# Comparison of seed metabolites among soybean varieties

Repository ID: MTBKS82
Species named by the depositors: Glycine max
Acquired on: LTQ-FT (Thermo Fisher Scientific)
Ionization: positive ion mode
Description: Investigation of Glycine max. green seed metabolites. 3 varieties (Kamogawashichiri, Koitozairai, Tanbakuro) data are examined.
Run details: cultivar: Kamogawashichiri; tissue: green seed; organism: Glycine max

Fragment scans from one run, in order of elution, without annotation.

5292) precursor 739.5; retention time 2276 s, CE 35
597.5: 999; 598.5: 422; 599.5: 72

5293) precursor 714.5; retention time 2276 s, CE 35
534.4: 157; 573.4: 500; 574.5: 158; 601.6: 45; 696.4: 999

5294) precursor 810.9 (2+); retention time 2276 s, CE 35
666.3: 165; 680.1: 616; 680.9: 96; 722.7: 151; 723.6: 51; 727.8: 82; 736.7: 999; 737.6: 186; 788.1: 166; 789.2: 55; 793.3: 83; 994.5: 67; 1065.6: 74; 1066.6: 56; 1164.6: 170; 1165.5: 119; 1221.6: 89; 1222.7: 61

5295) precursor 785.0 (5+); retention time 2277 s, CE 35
765.0: 171; 919.0: 76; 919.8: 44; 938.0: 74; 943.7: 177; 944.5: 198; 948.9: 88; 951.4: 81; 952.4: 96; 955.8: 999; 956.5: 841

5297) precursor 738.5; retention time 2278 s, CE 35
597.5: 999; 598.5: 313

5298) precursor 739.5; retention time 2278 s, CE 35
597.5: 999; 598.5: 367; 599.5: 102

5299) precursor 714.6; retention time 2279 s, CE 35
534.4: 141; 573.5: 462; 574.6: 178; 601.6: 42; 696.4: 999

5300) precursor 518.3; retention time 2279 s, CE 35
184.1: 439; 500.3: 999; 501.4: 291

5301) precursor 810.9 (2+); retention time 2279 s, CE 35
666.1: 185; 680.2: 999; 681.2: 199; 722.6: 257; 727.8: 98; 736.4: 976; 737.1: 896; 738.0: 59; 788.1: 230; 793.3: 106; 994.5: 69; 1065.6: 130; 1164.7: 294; 1165.7: 228; 1166.6: 65; 1221.6: 137; 1222.6: 93; 1223.6: 61

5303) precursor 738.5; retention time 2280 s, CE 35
597.5: 999; 598.5: 360

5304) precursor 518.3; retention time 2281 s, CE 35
184.2: 378; 500.4: 999; 501.4: 253

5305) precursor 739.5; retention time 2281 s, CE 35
597.5: 999; 598.5: 423; 599.6: 71

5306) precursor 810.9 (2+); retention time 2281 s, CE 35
665.9: 183; 666.6: 142; 679.8: 511; 680.5: 529; 681.6: 71; 722.7: 266; 736.4: 917; 737.1: 999; 738.1: 75; 788.2: 321; 793.3: 97; 994.5: 78; 1065.6: 136; 1066.5: 113; 1164.6: 294; 1165.6: 188; 1221.7: 135; 1222.7: 102

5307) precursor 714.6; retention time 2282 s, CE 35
534.4: 171; 573.5: 498; 574.5: 182; 696.4: 999

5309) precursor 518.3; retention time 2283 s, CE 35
184.0: 409; 500.4: 999; 501.4: 260

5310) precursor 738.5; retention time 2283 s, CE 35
597.5: 999; 598.5: 308

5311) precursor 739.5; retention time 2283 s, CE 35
597.5: 999; 598.5: 398; 599.6: 60

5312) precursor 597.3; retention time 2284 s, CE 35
335.1: 56; 337.4: 999; 561.3: 145; 579.1: 239

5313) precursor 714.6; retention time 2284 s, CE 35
534.4: 155; 573.5: 540; 574.5: 197; 600.6: 43; 601.6: 45; 696.3: 999

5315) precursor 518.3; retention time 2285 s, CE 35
184.1: 403; 500.4: 999; 501.5: 265

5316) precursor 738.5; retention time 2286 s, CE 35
597.5: 999; 598.5: 286

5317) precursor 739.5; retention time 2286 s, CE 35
597.5: 999; 598.5: 390; 599.6: 70

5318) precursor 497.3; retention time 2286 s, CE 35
173.3: 72; 185.3: 68; 243.2: 117; 261.4: 155; 303.4: 103; 315.4: 77; 317.4: 78; 327.3: 77; 333.3: 79; 335.4: 999; 336.5: 169; 351.4: 215; 369.4: 180; 377.3: 79; 405.4: 71; 443.4: 304; 461.3: 232; 479.3: 339

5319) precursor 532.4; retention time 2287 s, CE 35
243.3: 71; 261.3: 136; 335.3: 148; 353.3: 934; 497.3: 999; 515.0: 61

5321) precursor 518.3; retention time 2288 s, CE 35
184.1: 433; 500.4: 999; 501.4: 269

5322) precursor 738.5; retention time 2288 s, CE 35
597.5: 999; 598.5: 301

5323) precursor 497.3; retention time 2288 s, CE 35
159.2: 76; 173.1: 74; 201.0: 78; 243.4: 126; 261.3: 189; 303.3: 119; 327.3: 81; 335.3: 999; 336.3: 149; 351.4: 169; 369.3: 176; 377.3: 82; 387.4: 94; 425.4: 77; 443.3: 380; 461.3: 278; 462.5: 75; 479.3: 318

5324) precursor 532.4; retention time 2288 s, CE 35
243.2: 76; 261.3: 150; 335.4: 174; 353.2: 956; 497.3: 999; 515.0: 103

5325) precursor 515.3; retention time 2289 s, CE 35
243.3: 42; 261.5: 77; 262.5: 46; 287.6: 44; 335.3: 46; 353.3: 464; 405.2: 98; 419.4: 111; 423.3: 48; 437.4: 43; 443.6: 67; 461.4: 120; 479.3: 170; 497.3: 999; 498.3: 75

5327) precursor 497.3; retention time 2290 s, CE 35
159.3: 95; 173.2: 98; 201.2: 89; 243.2: 128; 261.3: 200; 303.4: 95; 327.4: 87; 333.3: 96; 335.3: 999; 336.5: 177; 351.3: 167; 369.3: 186; 377.4: 88; 387.3: 123; 405.4: 81; 443.5: 294; 461.3: 209; 479.3: 369

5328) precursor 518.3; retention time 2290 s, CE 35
184.1: 392; 500.4: 999; 501.4: 253

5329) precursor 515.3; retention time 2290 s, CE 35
261.3: 70; 335.4: 72; 353.4: 474; 369.6: 44; 377.3: 42; 387.5: 63; 395.2: 62; 405.3: 140; 419.2: 112; 461.3: 165; 479.4: 139; 497.3: 999

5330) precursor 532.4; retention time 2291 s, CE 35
243.4: 77; 261.4: 142; 335.4: 166; 353.2: 985; 497.3: 999; 515.1: 58

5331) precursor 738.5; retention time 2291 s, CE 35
597.5: 999; 598.5: 343

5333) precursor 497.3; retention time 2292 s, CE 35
173.2: 115; 241.4: 84; 243.3: 146; 261.3: 202; 279.3: 67; 303.5: 85; 317.3: 77; 327.3: 94; 335.3: 999; 336.3: 206; 351.2: 173; 369.3: 158; 377.5: 77; 387.3: 94; 405.3: 104; 443.4: 310; 461.3: 212; 479.2: 275

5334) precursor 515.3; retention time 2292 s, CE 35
261.3: 109; 335.3: 45; 353.2: 396; 395.5: 65; 405.3: 89; 419.4: 154; 437.3: 76; 443.4: 42; 461.3: 152; 479.3: 98; 496.8: 48; 497.4: 999

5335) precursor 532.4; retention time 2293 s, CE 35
243.2: 65; 261.4: 129; 335.3: 182; 353.3: 891; 497.3: 999; 515.1: 53

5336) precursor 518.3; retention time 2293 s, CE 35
184.2: 457; 500.4: 999; 501.4: 242

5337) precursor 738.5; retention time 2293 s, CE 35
597.5: 999; 598.5: 301

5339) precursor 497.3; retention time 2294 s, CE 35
159.1: 67; 173.2: 79; 211.2: 74; 243.3: 94; 261.3: 202; 303.4: 110; 315.2: 119; 327.3: 84; 335.3: 999; 336.4: 169; 351.4: 142; 369.3: 187; 377.4: 66; 387.4: 92; 405.4: 76; 443.3: 294; 461.3: 212; 479.3: 303

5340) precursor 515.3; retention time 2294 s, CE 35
261.3: 69; 335.4: 45; 353.4: 302; 395.3: 48; 405.2: 65; 419.3: 107; 443.4: 47; 461.4: 120; 479.3: 221; 497.3: 999; 498.3: 52

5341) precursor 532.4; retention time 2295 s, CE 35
243.2: 80; 261.4: 124; 335.4: 169; 353.2: 868; 497.4: 999; 514.7: 58

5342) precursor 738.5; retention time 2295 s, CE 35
597.5: 999; 598.5: 347

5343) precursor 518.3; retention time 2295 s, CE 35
184.2: 425; 500.4: 999; 501.5: 223

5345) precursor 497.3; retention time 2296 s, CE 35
159.1: 67; 173.2: 65; 187.2: 68; 243.2: 103; 261.3: 181; 303.3: 102; 315.4: 59; 327.4: 72; 333.3: 93; 335.4: 999; 336.4: 174; 351.3: 161; 369.3: 117; 377.4: 94; 443.3: 285; 444.5: 62; 461.3: 233; 479.3: 263

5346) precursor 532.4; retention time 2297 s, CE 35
243.2: 83; 261.4: 125; 335.4: 140; 353.2: 990; 497.3: 999; 515.0: 72

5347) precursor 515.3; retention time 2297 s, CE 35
243.3: 51; 261.3: 60; 335.4: 54; 353.3: 419; 395.3: 50; 405.3: 94; 419.3: 51; 437.2: 41; 443.5: 41; 461.3: 159; 479.0: 60; 479.6: 48; 497.3: 999

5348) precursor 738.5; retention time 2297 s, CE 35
597.5: 999; 598.6: 332

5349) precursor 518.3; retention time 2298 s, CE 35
184.1: 475; 500.4: 999; 501.5: 232

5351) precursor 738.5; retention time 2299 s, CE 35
597.5: 999; 598.6: 300

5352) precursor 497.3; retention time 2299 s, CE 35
173.2: 120; 201.3: 89; 243.4: 77; 261.3: 195; 303.4: 119; 317.3: 78; 327.4: 94; 333.3: 120; 335.3: 999; 336.4: 234; 351.2: 155; 369.4: 220; 377.4: 90; 387.3: 96; 443.4: 246; 444.5: 76; 461.3: 152; 479.3: 351

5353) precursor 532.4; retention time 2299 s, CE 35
243.4: 81; 261.3: 149; 335.3: 161; 353.4: 943; 497.3: 999; 514.8: 46; 515.4: 41

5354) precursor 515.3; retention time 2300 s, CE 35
243.2: 68; 261.3: 41; 335.3: 89; 353.2: 434; 394.9: 44; 405.3: 105; 417.5: 45; 419.6: 49; 437.4: 102; 443.5: 88; 461.5: 48; 479.3: 80; 497.3: 999; 498.3: 80; 504.9: 51

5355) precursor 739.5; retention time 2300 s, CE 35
597.5: 999; 598.5: 414; 599.6: 73

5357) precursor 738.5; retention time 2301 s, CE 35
597.5: 999; 598.5: 295

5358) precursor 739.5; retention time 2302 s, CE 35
597.5: 999; 598.5: 405; 599.6: 74

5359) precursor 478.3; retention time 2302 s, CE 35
263.3: 52; 337.3: 874; 338.4: 145; 417.2: 41; 460.2: 999; 461.2: 181

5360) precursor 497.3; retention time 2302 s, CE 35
159.2: 80; 173.2: 91; 187.3: 80; 243.2: 99; 261.3: 207; 303.4: 132; 317.3: 76; 327.4: 83; 333.4: 78; 335.3: 999; 336.3: 222; 351.4: 159; 369.3: 168; 425.4: 84; 443.3: 397; 461.4: 263; 479.5: 224; 480.4: 98

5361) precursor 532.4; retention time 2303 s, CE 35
243.3: 65; 261.3: 106; 335.4: 159; 353.3: 845; 497.4: 999; 515.0: 59

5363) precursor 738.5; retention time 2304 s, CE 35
597.5: 999; 598.5: 320

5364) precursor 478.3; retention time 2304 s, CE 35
263.2: 68; 337.3: 880; 338.3: 158; 460.2: 999; 461.2: 186

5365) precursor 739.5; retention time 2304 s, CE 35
597.5: 999; 598.5: 429; 599.5: 71

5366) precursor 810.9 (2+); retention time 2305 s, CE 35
666.1: 166; 667.0: 45; 680.1: 541; 681.1: 150; 722.6: 172; 723.6: 47; 736.6: 999; 737.6: 188; 788.1: 154; 789.0: 51; 793.7: 86; 1065.6: 63; 1066.7: 43; 1164.5: 198; 1165.6: 127; 1221.6: 95; 1222.7: 45; 1223.7: 43

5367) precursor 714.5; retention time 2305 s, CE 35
534.5: 131; 573.5: 885; 574.5: 381; 600.6: 64; 601.6: 79; 696.4: 999

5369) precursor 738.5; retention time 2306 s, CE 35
597.5: 999; 598.5: 308

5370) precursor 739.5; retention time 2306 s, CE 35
597.5: 999; 598.5: 393; 599.6: 66

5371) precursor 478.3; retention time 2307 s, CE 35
263.4: 51; 337.4: 838; 338.3: 143; 417.1: 60; 460.2: 999; 461.2: 183

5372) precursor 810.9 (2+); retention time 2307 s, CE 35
666.1: 216; 679.8: 331; 680.6: 418; 722.4: 92; 723.1: 106; 727.8: 71; 736.6: 999; 737.6: 231; 788.1: 189; 793.2: 67; 794.0: 57; 1065.6: 88; 1066.6: 50; 1164.6: 184; 1165.6: 124; 1166.7: 41; 1221.7: 76; 1222.6: 90

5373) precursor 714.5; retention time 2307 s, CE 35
534.4: 118; 573.4: 766; 574.5: 290; 600.4: 60; 601.5: 81; 696.3: 999

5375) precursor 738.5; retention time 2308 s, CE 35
597.5: 999; 598.5: 263

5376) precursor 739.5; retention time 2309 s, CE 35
597.5: 999; 598.5: 383; 599.6: 66

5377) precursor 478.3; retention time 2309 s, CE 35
263.3: 43; 306.4: 42; 337.4: 967; 338.3: 159; 460.2: 999; 461.3: 185

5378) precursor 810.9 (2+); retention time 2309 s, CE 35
666.1: 163; 667.2: 47; 680.1: 616; 681.1: 92; 722.7: 163; 727.9: 52; 736.7: 999; 737.6: 229; 788.1: 144; 789.0: 50; 793.2: 69; 994.5: 43; 1065.6: 88; 1066.5: 47; 1164.5: 193; 1165.6: 103; 1221.7: 85; 1222.6: 56

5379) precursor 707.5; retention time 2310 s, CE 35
595.5: 999; 596.5: 261
